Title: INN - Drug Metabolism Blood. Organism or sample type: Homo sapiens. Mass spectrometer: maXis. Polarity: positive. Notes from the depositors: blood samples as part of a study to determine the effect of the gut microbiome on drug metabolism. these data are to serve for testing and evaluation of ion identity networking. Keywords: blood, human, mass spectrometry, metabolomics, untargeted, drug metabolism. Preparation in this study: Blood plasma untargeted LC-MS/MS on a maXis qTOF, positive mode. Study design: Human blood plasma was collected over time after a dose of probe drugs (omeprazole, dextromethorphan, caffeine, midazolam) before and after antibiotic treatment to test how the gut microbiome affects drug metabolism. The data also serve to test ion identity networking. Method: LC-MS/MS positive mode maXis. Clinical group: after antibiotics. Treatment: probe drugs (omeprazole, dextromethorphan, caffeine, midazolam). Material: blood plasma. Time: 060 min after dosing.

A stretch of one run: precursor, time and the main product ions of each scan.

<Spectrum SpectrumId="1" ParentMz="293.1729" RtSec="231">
<masses>293.1748 291.2262 280.9145 274.1207 273.1613 256.0949 254.1568 248.8952 233.9136 229.1608 223.0971 188.9667 156.1805 153.0499</masses>
<heights>999 85 69 85 85 111 101 80 74 151 138 61 109 53</heights>
</Spectrum>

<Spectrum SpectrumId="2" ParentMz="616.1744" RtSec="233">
<masses>616.1717 614.1710 557.1669 540.0106 480.2112 468.7086 415.9789 413.9771 351.9646 331.9541 293.1767 289.9510 287.9486 247.9321</masses>
<heights>999 140 273 442 140 140 206 273 166 369 166 147 217 147</heights>
</Spectrum>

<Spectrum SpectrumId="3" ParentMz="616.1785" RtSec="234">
<masses>616.1766 614.1787 601.2351 559.1741 558.1628 557.1561 498.1520 484.1385 475.9966 439.2854 413.9729 393.9623 391.9935 266.8352</masses>
<heights>999 143 34 32 78 108 55 34 36 38 59 38 38 44</heights>
</Spectrum>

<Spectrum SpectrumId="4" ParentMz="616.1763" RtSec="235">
<masses>616.1766 614.1789 614.1265 589.4086 558.1626 557.1679 557.1285 540.0056 499.1541 498.1508 497.1423 477.9753 313.1689 232.8778</masses>
<heights>999 54 33 27 93 185 29 35 28 57 27 31 30 25</heights>
</Spectrum>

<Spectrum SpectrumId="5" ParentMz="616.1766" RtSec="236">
<masses>616.1757 614.1835 558.1718 558.0225 557.1620 540.0032 499.1536 498.1492 477.9890 393.2536 351.9536 351.1681 331.9538 190.9748</masses>
<heights>999 59 75 23 180 38 21 103 18 18 20 17 16 29</heights>
</Spectrum>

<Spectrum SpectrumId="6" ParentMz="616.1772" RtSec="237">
<masses>616.1760 614.1746 558.1651 557.1616 557.1049 556.9833 540.0060 499.1497 498.1484 486.1532 443.0201 351.9595 300.1450 291.9419</masses>
<heights>999 38 43 149 14 13 25 19 84 16 13 13 24 13</heights>
</Spectrum>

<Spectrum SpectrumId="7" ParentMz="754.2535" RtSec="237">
<masses>585.2613 584.2573 540.1647 462.2258 451.1235 450.1195 300.1232 299.1411 286.1292 256.9276 212.0912 173.1380 129.1009 129.0698</masses>
<heights>294 999 137 118 199 160 144 382 304 114 111 180 104 111</heights>
</Spectrum>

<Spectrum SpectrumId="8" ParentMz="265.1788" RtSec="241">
<masses>265.1775 245.0937 243.0924 233.1132 224.1271 212.1422 158.9533 135.0001 123.1182 102.0918 95.0854 95.0457</masses>
<heights>999 137 47 162 98 123 64 98 162 73 73 78</heights>
</Spectrum>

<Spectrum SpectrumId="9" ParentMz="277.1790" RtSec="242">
<masses>277.1789 254.1551 193.0036 147.0835 120.0851</masses>
<heights>999 100 51 94 60</heights>
</Spectrum>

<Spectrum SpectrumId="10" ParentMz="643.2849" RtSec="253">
<masses>643.2844 641.2715 625.2835 531.4301 522.2540 464.2185 463.2280 461.2116 361.2697 334.1436 286.9912 283.0163 183.1156 171.1180</masses>
<heights>999 139 66 53 63 63 111 150 76 75 54 246 54 54</heights>
</Spectrum>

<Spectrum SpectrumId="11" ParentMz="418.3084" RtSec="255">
<masses>418.3058 414.1649 399.3474 399.0575 375.1866 349.1122 348.8890 341.2044 303.1524 287.9985 253.1452 223.1339 206.0066 185.0046</masses>
<heights>999 86 69 92 84 64 48 69 69 84 64 81 117 71</heights>
</Spectrum>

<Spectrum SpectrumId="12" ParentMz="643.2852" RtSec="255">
<masses>643.2811 641.3011 625.2811 534.0881 481.2391 463.2655 463.2169 461.2125 383.9466 284.0129 283.0219 265.0142 176.9863 121.1000</masses>
<heights>999 120 122 96 120 95 148 100 70 89 343 70 152 111</heights>
</Spectrum>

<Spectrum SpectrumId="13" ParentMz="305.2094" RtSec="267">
<masses>305.2094 303.1932 297.1382 283.1273 280.9315 266.1773 224.8590 221.1529 189.1686 187.1470 95.0513 80.9465</masses>
<heights>999 19 25 24 23 39 35 36 36 35 41 34</heights>
</Spectrum>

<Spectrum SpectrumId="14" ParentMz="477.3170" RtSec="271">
<masses>477.3237 461.2306 424.7418 369.6796 367.1846 367.1288 280.8906 275.7847 262.9198 211.1809 179.0906 159.1228 112.9234 93.0706</masses>
<heights>999 121 118 115 93 149 140 87 98 101 84 95 104 87</heights>
</Spectrum>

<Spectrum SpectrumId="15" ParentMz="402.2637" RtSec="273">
<masses>402.2627 382.2406 364.9061 359.8775 357.2555 356.2606 344.2661 343.2257 327.1579 287.1782 283.2624 226.1907 158.0848 146.0621</masses>
<heights>999 89 77 77 84 118 80 105 91 91 280 82 75 80</heights>
</Spectrum>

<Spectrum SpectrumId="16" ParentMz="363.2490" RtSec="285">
<masses>363.2524 361.2714 361.2398 334.7183 318.9828 302.2616 259.1724 242.8381 231.1371 207.1785 201.0462 167.1507 165.1150 95.0848</masses>
<heights>999 114 207 82 66 74 93 72 87 74 66 77 72 103</heights>
</Spectrum>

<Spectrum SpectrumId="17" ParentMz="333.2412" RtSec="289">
<masses>333.2422 283.0069 281.2281 240.8701 240.2662 221.9498 216.9249 203.1794 188.1588 183.1198 167.0990 159.1137 139.1105 89.0391</masses>
<heights>999 18 20 22 17 17 18 20 23 19 19 21 24 25</heights>
</Spectrum>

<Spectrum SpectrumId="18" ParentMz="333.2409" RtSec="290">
<masses>333.2405 331.2596 330.0422 291.1160 290.8126 267.2137 244.8874 240.2681 225.1197 217.1890 185.1545 173.9696 162.9052 105.0665</masses>
<heights>999 68 35 24 19 22 16 16 23 32 21 30 19 35</heights>
</Spectrum>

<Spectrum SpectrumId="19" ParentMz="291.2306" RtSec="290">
<masses>291.2336 269.9038 261.1475 258.1333 254.8696 252.1927 248.8645 233.1173 198.9428 193.0530 175.1097 133.9516 113.0599 99.9893</masses>
<heights>999 77 90 72 56 65 52 79 110 83 56 65 83 79</heights>
</Spectrum>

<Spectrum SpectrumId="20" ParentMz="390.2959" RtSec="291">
<masses>390.2985 373.2737 365.1489 343.2580 329.2558 329.2004 328.3007 321.9181 271.1033 253.1617 162.0988 154.1016 135.1157 111.1153</masses>
<heights>999 115 85 92 110 87 105 97 102 97 90 82 102 82</heights>
</Spectrum>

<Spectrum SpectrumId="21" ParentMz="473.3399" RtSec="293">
<masses>473.3441 452.2773 451.2223 449.0964 436.2250 357.2485 309.2153 299.2538 283.1034 185.8894 184.8879 157.1044 128.9646 95.0833</masses>
<heights>999 94 104 133 94 98 150 199 104 111 117 101 120 120</heights>
</Spectrum>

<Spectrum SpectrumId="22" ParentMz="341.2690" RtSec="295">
<masses>341.2686 325.9813 315.2482 310.3151 272.2510 267.1880 248.8961 245.1727 238.8639 207.1842 175.1511 133.0297 126.0187 95.0842</masses>
<heights>999 59 51 75 36 51 54 44 34 72 50 59 65 39</heights>
</Spectrum>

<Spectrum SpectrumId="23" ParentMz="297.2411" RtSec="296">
<masses>297.2421 284.1847 263.2328 261.2573 235.2370 203.1019 179.1794 175.7994 169.1597 109.0996 98.1007 97.0982 83.0729 81.0662</masses>
<heights>999 100 82 73 97 135 76 108 144 111 67 94 100 123</heights>
</Spectrum>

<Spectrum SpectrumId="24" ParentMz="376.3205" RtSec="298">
<masses>376.3212 357.2758 343.2583 335.1939 329.7652 321.2485 291.2307 279.2936 242.8460 224.1806 222.1938 203.1389 140.0693 123.1218</masses>
<heights>999 86 73 46 109 65 50 48 40 82 50 61 82 88</heights>
</Spectrum>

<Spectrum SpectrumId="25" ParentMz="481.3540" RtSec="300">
<masses>481.3489 479.3702 479.3347 461.3312 383.2822 340.2590 339.2505 316.2077 299.2451 249.2711 177.1662 173.1314 170.9847 169.1550</masses>
<heights>999 140 114 59 52 66 161 53 68 68 53 53 59 52</heights>
</Spectrum>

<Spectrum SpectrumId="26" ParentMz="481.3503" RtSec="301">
<masses>481.3471 479.3643 462.3126 431.3570 429.5183 399.2404 397.3296 353.2373 340.2468 339.2508 321.2740 262.1815 158.9967 153.0494</masses>
<heights>999 213 82 97 80 61 63 61 57 420 58 58 74 58</heights>
</Spectrum>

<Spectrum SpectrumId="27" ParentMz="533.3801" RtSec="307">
<masses>533.3849 531.3661 529.2456 501.4006 497.2883 481.3559 470.2685 435.2136 339.2647 321.2423 311.2167 305.2503 235.1325 223.1674</masses>
<heights>734 999 84 186 81 96 77 79 79 102 82 95 102 95</heights>
</Spectrum>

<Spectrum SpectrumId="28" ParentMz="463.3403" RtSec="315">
<masses>463.3392 461.3251 429.3406 303.2309 293.2108 275.1978 248.1691 247.1678 239.1631 237.1431 211.1308 209.1165 184.1043 183.1000</masses>
<heights>999 165 46 163 52 100 86 111 180 55 52 142 61 395</heights>
</Spectrum>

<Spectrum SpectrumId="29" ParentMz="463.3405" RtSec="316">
<masses>463.3418 461.3696 461.3236 431.3516 303.2357 275.1984 265.1816 247.1759 239.1626 211.1303 209.1180 188.1537 183.1002 121.0670</masses>
<heights>999 79 264 71 58 84 89 56 145 60 62 43 500 56</heights>
</Spectrum>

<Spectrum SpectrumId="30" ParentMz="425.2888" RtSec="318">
<masses>425.2907 406.3422 406.2554 405.3296 388.3317 380.2457 369.3120 295.1490 249.2270 201.1330 167.0856 151.0710 115.0376 81.0676</masses>
<heights>999 82 33 38 111 56 45 45 38 32 36 33 42 63</heights>
</Spectrum>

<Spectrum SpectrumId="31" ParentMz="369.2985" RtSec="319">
<masses>369.3038 367.2999 353.3102 350.2219 299.2567 286.0922 283.8340 281.9870 245.2199 199.0343 181.0713 178.1673 151.1442 125.1352</masses>
<heights>999 59 84 55 57 66 65 78 65 66 53 82 88 53</heights>
</Spectrum>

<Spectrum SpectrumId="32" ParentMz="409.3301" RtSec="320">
<masses>409.3303 407.3166 393.3390 391.3187 365.3490 361.3159 360.7817 357.3167 357.1375 329.2752 271.1113 167.1779 147.1163 93.0689</masses>
<heights>999 98 64 139 82 78 84 96 71 73 71 73 73 78</heights>
</Spectrum>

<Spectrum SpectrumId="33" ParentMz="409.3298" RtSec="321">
<masses>409.3326 407.3534 407.3102 393.3358 391.3286 385.0136 361.3470 349.3022 347.3467 233.1939 167.1463 149.1357 111.1170 81.0653</masses>
<heights>999 61 68 52 82 58 101 47 66 49 49 82 82 59</heights>
</Spectrum>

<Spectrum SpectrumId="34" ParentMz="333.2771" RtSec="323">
<masses>333.2816 319.9576 317.2763 220.8676 163.1490 155.1785 97.1002</masses>
<heights>999 99 57 50 102 86 97</heights>
</Spectrum>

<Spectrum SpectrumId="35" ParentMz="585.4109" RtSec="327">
<masses>585.4122 583.4022 583.2520 565.3817 363.2393 362.2328 361.2338 361.1256 358.1339 337.2381 300.1398 117.0667</masses>
<heights>999 160 50 35 55 272 859 40 37 106 38 35</heights>
</Spectrum>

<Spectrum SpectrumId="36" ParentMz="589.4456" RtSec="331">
<masses>589.4452 587.5474 587.4334 586.4182 573.4537 362.2359 361.2318 340.2578 339.2512 337.2333 305.2447 277.2187 140.0697</masses>
<heights>999 873 137 93 85 154 52 65 344 48 47 38 60</heights>
</Spectrum>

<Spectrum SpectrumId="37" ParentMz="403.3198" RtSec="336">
<masses>403.3179 387.2936 386.3072 378.1771 345.2391 337.1064 333.2815 331.3140 321.2793 275.2367 255.2164 235.0293 223.8665 125.0986</masses>
<heights>999 43 34 60 27 42 44 29 35 26 36 29 46 35</heights>
</Spectrum>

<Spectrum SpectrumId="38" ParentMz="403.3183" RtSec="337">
<masses>403.3184 401.2072 386.9873 369.8190 367.9919 361.0675 263.2701 217.1912 179.1446 167.1767 139.1484 124.0058 116.0611 109.1009</masses>
<heights>999 91 95 76 106 93 76 56 97 58 119 60 69 84</heights>
</Spectrum>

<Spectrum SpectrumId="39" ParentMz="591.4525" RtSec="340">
<masses>589.4379 588.5428 577.4848 575.4659 559.4716 557.4566 435.3499 405.3689 391.3593 340.2594 339.2534 297.2577 279.2325 203.1283</masses>
<heights>999 449 900 278 457 272 317 286 679 477 715 241 777 325</heights>
</Spectrum>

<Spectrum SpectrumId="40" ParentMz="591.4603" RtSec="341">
<masses>591.4608 589.4413 577.4792 576.4741 575.4734 559.4747 557.4512 403.3576 391.3593 389.3401 340.2550 339.2550 279.2294 139.1124</masses>
<heights>999 174 230 119 207 153 153 98 150 85 81 278 116 120</heights>
</Spectrum>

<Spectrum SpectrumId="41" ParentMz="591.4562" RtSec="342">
<masses>591.4597 589.4419 588.5522 577.4761 575.4659 559.4723 558.4651 557.4493 435.3473 403.3593 391.3551 339.2489 279.2344 123.1187</masses>
<heights>999 278 200 197 357 366 123 146 112 162 137 294 176 102</heights>
</Spectrum>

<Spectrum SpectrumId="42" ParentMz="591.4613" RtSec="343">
<masses>591.4608 589.4429 588.5518 577.4830 575.4708 559.4741 557.4576 435.3471 403.3595 391.3632 339.2498 279.2346 185.1188 121.1002</masses>
<heights>999 206 115 215 288 194 85 114 159 136 231 149 95 78</heights>
</Spectrum>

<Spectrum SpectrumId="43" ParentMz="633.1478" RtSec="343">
<masses>633.1515 631.4522 630.2551 572.3987 447.1121 375.1103 373.1022 372.1027 357.0724 356.0735 301.0560 283.0544 267.0094 223.0669</masses>
<heights>999 91 43 38 37 37 79 54 68 38 37 42 36 42</heights>
</Spectrum>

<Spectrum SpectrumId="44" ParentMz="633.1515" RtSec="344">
<masses>633.1519 630.2328 431.0923 373.1055 361.0268 358.0662 357.0699 356.0688 355.0692 337.1635 335.1476 298.0873 225.0625 223.0655</masses>
<heights>999 46 27 55 33 41 56 34 40 36 27 28 41 46</heights>
</Spectrum>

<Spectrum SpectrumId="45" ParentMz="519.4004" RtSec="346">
<masses>519.4007 517.3833 517.3154 505.4367 503.4116 487.4117 391.3602 378.2689 377.2668 303.2330 247.1699 240.1620 239.1620 237.1471</masses>
<heights>999 195 40 91 82 46 41 59 68 161 50 86 856 56</heights>
</Spectrum>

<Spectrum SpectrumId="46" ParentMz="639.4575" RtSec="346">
<masses>639.4567 637.4960 637.4431 637.1658 636.4240 362.2331 361.2317 361.1968 360.2171 359.2185 338.1161 337.1152 323.0971 140.0663</masses>
<heights>999 34 85 60 39 38 60 33 91 211 37 32 53 71</heights>
</Spectrum>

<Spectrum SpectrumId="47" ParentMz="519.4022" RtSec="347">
<masses>519.4024 517.3905 505.4274 303.2308 241.1696 240.1663 239.1630</masses>
<heights>999 119 64 106 39 75 926</heights>
</Spectrum>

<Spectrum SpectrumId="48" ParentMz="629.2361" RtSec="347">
<masses>629.2327 627.4028 615.4365 413.9840 393.1968 391.3043 371.1104 343.1039 337.1660 332.1029 331.1028 313.0959 299.1179 76.0406</masses>
<heights>530 55 52 57 61 59 79 331 70 68 999 98 62 56</heights>
</Spectrum>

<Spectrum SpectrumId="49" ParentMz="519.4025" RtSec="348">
<masses>519.4045 517.3854 505.4279 503.4066 469.4157 391.3519 304.2398 303.2324 240.1642 239.1636 239.1089 175.1152</masses>
<heights>877 130 80 51 51 49 53 156 117 999 45 49</heights>
</Spectrum>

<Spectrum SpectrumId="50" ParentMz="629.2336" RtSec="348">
<masses>629.2345 627.4784 627.3815 458.2564 392.2065 365.1562 344.1170 343.1063 333.1139 332.1059 331.1045 329.1493 321.2379 223.0663</masses>
<heights>760 91 137 86 157 104 100 500 109 219 999 89 188 157</heights>
</Spectrum>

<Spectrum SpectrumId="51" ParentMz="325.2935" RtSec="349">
<masses>325.2896 311.0672 297.2618 285.2822 279.8994 271.7440 261.9042 245.8920 243.8686 233.8967 155.1813 115.8436 83.0833 75.0250</masses>
<heights>999 68 50 158 31 46 64 34 37 33 73 51 47 47</heights>
</Spectrum>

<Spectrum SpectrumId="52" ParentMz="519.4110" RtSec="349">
<masses>517.4303 517.3785 505.4273 504.4007 503.4143 391.3510 375.3198 349.3123 303.2204 257.1623 251.2071 240.1719 239.1619 167.1076</masses>
<heights>95 92 151 82 124 61 70 76 62 81 65 120 999 59</heights>
</Spectrum>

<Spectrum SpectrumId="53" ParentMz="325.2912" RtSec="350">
<masses>325.2920 323.1797 323.1491 296.0389 294.0681 286.2624 281.8970 261.8882 244.8957 243.8851 239.0589 233.9048 215.8916 115.0586</masses>
<heights>999 62 35 39 43 84 52 68 49 52 47 54 52 122</heights>
</Spectrum>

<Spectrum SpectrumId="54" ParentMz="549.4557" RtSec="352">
<masses>549.4611 547.4344 547.3496 546.4135 534.4659 534.3722 533.4538 532.4424 531.3730 529.4207 515.4566 301.2056 133.1067 83.0489</masses>
<heights>566 968 999 793 947 422 443 515 463 556 608 505 443 484</heights>
</Spectrum>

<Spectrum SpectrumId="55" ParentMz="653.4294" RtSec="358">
<masses>653.4322 592.4061 393.1971 392.2019 391.2023 390.1965 389.1856 373.1895 372.1726 371.1777 299.2781 281.2485 173.0117 170.9928</masses>
<heights>440 96 790 450 999 99 111 409 99 104 98 103 131 152</heights>
</Spectrum>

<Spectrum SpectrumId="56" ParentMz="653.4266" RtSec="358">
<masses>653.4282 650.5686 619.4265 395.2042 393.1980 392.2061 391.1996 390.1821 389.1799 375.1853 373.1876 372.1799 371.1788 299.2611</masses>
<heights>325 65 89 72 272 136 999 119 61 192 175 73 192 127</heights>
</Spectrum>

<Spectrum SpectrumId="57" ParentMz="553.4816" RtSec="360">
<masses>551.6295 550.6262 533.4578 517.4544 515.4324 499.4466 487.4530 451.2987 299.3076 296.3369 279.2410 270.2511 265.2142 201.1325</masses>
<heights>584 999 64 89 71 125 120 66 69 67 64 67 67 66</heights>
</Spectrum>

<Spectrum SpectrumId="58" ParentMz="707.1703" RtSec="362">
<masses>707.1677 448.1094 447.1234 446.1197 431.0824 374.0853 373.0945 371.1011 357.0700 356.0657 355.0697 298.0842 225.0660 223.0653</masses>
<heights>999 18 47 18 48 24 26 34 50 41 35 35 25 22</heights>
</Spectrum>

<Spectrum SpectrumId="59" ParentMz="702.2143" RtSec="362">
<masses>664.4692 663.4603 445.1242 430.0920 429.0895 373.1076 372.1003 371.1015 356.0704 355.0694 341.0193 299.0623 266.9971 223.0622</masses>
<heights>283 355 494 266 999 228 302 919 332 507 188 243 222 545</heights>
</Spectrum>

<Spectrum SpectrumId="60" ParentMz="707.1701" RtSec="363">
<masses>707.1712 671.5049 641.4756 447.1159 430.0895 375.0892 373.1016 372.1052 371.1049 357.0725 355.0750 299.0611 225.0548 224.0632</masses>
<heights>999 36 47 32 42 31 51 60 56 31 41 41 32 28</heights>
</Spectrum>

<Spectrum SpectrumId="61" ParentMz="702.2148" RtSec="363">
<masses>664.4509 663.4508 446.1217 445.1140 429.0888 373.1023 372.1064 371.1044 359.0308 356.0725 355.0719 281.0479 223.0632 167.0518</masses>
<heights>425 745 464 653 828 565 425 648 605 539 999 688 758 386</heights>
</Spectrum>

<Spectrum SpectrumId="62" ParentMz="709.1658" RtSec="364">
<masses>709.1680 707.1710 705.4053 675.3921 668.4114 647.4576 638.5905 554.7320 546.9756 543.4029 394.1666 363.0312 266.9236 116.0704</masses>
<heights>548 999 117 147 120 99 99 120 102 102 99 102 111 111</heights>
</Spectrum>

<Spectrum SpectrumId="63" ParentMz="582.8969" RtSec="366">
<masses>582.9039 580.4601 579.4883 561.4875 545.4958 544.4780 527.4781 519.4075 515.4810 308.1949 300.1458 299.3027 299.1407 97.0946</masses>
<heights>531 186 111 330 195 140 116 106 130 106 294 138 999 101</heights>
</Spectrum>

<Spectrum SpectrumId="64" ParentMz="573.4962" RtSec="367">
<masses>573.4942 571.4196 571.3793 559.4897 539.4412 536.4929 511.4497 435.3528 405.3776 334.8338 323.2230 293.2498 135.1166 128.1113</masses>
<heights>999 247 213 435 287 208 208 297 400 242 252 223 232 208</heights>
</Spectrum>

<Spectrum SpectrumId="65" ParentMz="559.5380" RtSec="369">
<masses>557.4053 556.3538 543.4739 521.3571 520.5872 305.2864 287.2642 273.1863 224.8859 206.1957 180.8724 143.1065 121.0999 119.0875</masses>
<heights>549 427 475 999 414 512 451 439 414 427 451 463 536 439</heights>
</Spectrum>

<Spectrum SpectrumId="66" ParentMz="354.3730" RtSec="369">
<masses>354.3784 332.9202 329.1238 325.9204 312.3224 284.2972 241.0705 163.1452 153.1315 147.1207 113.1306</masses>
<heights>999 60 62 72 37 225 48 56 87 62 87</heights>
</Spectrum>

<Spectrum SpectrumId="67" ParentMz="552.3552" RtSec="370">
<masses>550.6294 547.3413 536.5374 511.3379 500.4480 494.3193 487.4464 316.2384 313.2858 298.3477 282.2798 208.9198 115.9655 80.9466</masses>
<heights>999 71 77 60 62 62 60 60 66 106 95 91 64 205</heights>
</Spectrum>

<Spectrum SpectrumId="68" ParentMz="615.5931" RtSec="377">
<masses>615.5861 613.4888 613.3691 578.4388 500.9586 497.3728 462.9427 416.9545 349.1327 337.1889 272.8661 226.9462 223.9777 80.9467</masses>
<heights>999 124 214 156 134 131 134 128 134 128 147 118 124 134</heights>
</Spectrum>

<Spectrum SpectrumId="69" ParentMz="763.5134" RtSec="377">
<masses>716.3383 704.4510 663.2468 649.4586 630.8732 603.4175 524.1412 453.8536 443.1140 398.8041 362.0392 279.8580 278.7970 101.0705</masses>
<heights>101 104 123 104 98 104 107 104 120 110 98 104 98 999</heights>
</Spectrum>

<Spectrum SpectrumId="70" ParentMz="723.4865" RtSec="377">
<masses>687.4537 686.4374 685.4350 664.4550 663.4520 607.3928 551.3355 495.2658</masses>
<heights>60 359 999 81 142 136 98 89</heights>
</Spectrum>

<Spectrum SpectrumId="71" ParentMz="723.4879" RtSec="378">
<masses>686.4392 685.4370 664.4569 663.4521 607.3929</masses>
<heights>422 999 48 153 102</heights>
</Spectrum>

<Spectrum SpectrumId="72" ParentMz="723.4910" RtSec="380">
<masses>686.4417 685.4349 664.4615 663.4536 607.3891 551.3311 495.2692</masses>
<heights>301 999 104 149 53 52 54</heights>
</Spectrum>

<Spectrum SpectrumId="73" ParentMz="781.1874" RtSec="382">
<masses>781.1864 779.6306 767.2409 721.3764 663.4455 565.2159 463.2258 447.1209 445.1227 371.1067 342.0279 239.0454 167.0539 124.0790</masses>
<heights>999 67 80 70 95 68 72 107 127 142 92 68 82 68</heights>
</Spectrum>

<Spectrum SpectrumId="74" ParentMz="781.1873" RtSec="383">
<masses>781.1868 504.1139 447.1209 373.0947 372.1054 371.1013 357.0709 356.0736 355.0685 299.0627 298.0821 285.0127 266.9972 225.0449</masses>
<heights>999 45 49 83 89 99 89 58 93 62 39 35 38 40</heights>
</Spectrum>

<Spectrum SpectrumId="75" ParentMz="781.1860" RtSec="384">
<masses>781.1891 607.3734 447.1073 446.1143 430.0854 374.1040 373.1099 371.1039 361.0298 357.0756 356.0742 355.0747 301.0569 123.0915</masses>
<heights>999 43 88 68 38 42 58 42 45 73 49 71 49 43</heights>
</Spectrum>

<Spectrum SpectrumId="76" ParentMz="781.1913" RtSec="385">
<masses>781.1854 663.4430 445.1306 374.0993 373.1011 372.1124 371.1049 357.0612 355.0762 342.0200 341.2212 225.0610 224.0641 167.0561</masses>
<heights>999 70 48 58 80 52 93 66 75 54 52 97 51 79</heights>
</Spectrum>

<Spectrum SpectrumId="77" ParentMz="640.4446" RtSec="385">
<masses>640.4442 638.4189 637.4479 604.4457 603.4465 412.9988 321.1373 306.8183 277.1520 248.8686 216.9261 149.0217 111.9776 80.9473</masses>
<heights>999 196 176 114 117 125 94 97 94 108 102 122 117 305</heights>
</Spectrum>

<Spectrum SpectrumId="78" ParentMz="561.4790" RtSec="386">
<masses>559.5207 499.2859 427.3349 310.9091 302.9773 287.1222 284.8177 282.2839 279.2338 250.9168 222.8877 213.0519 175.0943 97.0974</masses>
<heights>999 136 102 116 116 109 119 119 109 102 126 133 143 130</heights>
</Spectrum>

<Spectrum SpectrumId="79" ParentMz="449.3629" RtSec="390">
<masses>449.3611 447.3770 447.3360 447.2193 419.7589 393.2313 300.7885 296.2551 292.8221 198.8737 196.8670 140.0700 138.9078 80.9469</masses>
<heights>999 139 111 153 100 108 89 97 80 100 92 114 114 328</heights>
</Spectrum>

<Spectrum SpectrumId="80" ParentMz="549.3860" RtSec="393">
<masses>549.3916 533.3188 531.5303 434.6982 430.9716 413.9960 394.1765 326.8503 296.2943 207.0715 162.1261 153.1700 96.9192 80.9474</masses>
<heights>999 166 152 181 171 191 166 152 157 215 157 166 230 475</heights>
</Spectrum>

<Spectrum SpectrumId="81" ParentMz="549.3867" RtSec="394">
<masses>549.3923 547.3873 546.3911 535.4724 511.9784 489.4856 398.9530 314.3219 298.3477 249.1081 247.9775 190.8985 138.9031 80.9462</masses>
<heights>818 666 304 352 361 314 380 333 999 266 352 342 285 542</heights>
</Spectrum>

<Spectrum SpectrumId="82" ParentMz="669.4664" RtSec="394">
<masses>669.4664 361.8932 343.2274 336.0193 335.2616 322.8075 314.8356 284.8089 280.8010 220.9634 196.9839 191.0421 162.0146 80.9428</masses>
<heights>999 142 139 151 119 119 122 113 125 116 119 119 113 104</heights>
</Spectrum>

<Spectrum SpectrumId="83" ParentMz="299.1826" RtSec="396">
<masses>299.1865 284.0966 276.0962 254.1509 253.1890 174.9859 170.1105 158.9548 132.9842</masses>
<heights>999 78 86 47 120 83 135 65 62</heights>
</Spectrum>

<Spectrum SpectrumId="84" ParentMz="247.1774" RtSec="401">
<masses>189.1157 148.0865 125.0868 124.0871 115.9063 104.9920 80.9461</masses>
<heights>50 66 143 999 43 41 42</heights>
</Spectrum>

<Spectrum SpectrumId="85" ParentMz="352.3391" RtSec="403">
<masses>352.3415 330.3327 329.3242 301.3004 275.1725 192.0419 190.1618 161.1357 139.1461 125.1309 105.0732 87.0621 80.9458 78.0415</masses>
<heights>443 143 999 148 95 111 97 134 120 108 173 198 120 125</heights>
</Spectrum>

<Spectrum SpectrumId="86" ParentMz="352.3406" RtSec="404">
<masses>352.3413 330.3275 329.3254 245.2351 223.1262 181.0483 176.1583 167.1062 157.1386 146.1094 145.1064 115.0954 91.9799 75.0229</masses>
<heights>894 333 999 128 100 113 110 110 115 113 156 125 100 195</heights>
</Spectrum>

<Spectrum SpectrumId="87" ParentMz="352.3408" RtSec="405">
<masses>352.3419 330.3275 329.3253 329.2670 311.3159 251.2772 203.1858 189.1685 158.9718 127.0958 115.0756 111.1189 99.0594 75.0231</masses>
<heights>495 210 999 59 122 83 81 154 62 83 59 72 57 74</heights>
</Spectrum>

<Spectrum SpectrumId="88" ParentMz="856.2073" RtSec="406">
<masses>856.2081 641.9477 528.8971 521.7865 495.8196 476.8531 424.0949 374.1086 371.1038 298.9301 236.9953 228.8500 206.8919 184.8887</masses>
<heights>999 265 312 250 320 265 328 593 547 359 390 258 250 273</heights>
</Spectrum>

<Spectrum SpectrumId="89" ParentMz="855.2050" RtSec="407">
<masses>855.2006 445.1206 430.0948 429.0947 373.0951 372.1064 371.1026 360.0347 357.0688 356.0645 355.0674 281.0560 223.0664 167.0533</masses>
<heights>999 225 282 120 149 271 290 131 216 157 99 92 122 117</heights>
</Spectrum>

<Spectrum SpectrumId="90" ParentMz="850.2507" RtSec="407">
<masses>447.1205 446.1209 445.1180 429.0893 373.0962 372.1012 371.1028 359.0297 357.0689 356.0750 355.0711 341.0174 281.0539 223.0611</masses>
<heights>197 329 353 417 268 356 480 402 173 390 999 173 207 222</heights>
</Spectrum>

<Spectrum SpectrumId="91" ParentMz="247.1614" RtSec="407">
<masses>230.1462 224.8631 206.1445 189.1158 183.9787 139.1019 125.0883 124.0865 116.0743 107.9636 80.9462</masses>
<heights>55 45 106 100 65 42 81 999 47 45 77</heights>
</Spectrum>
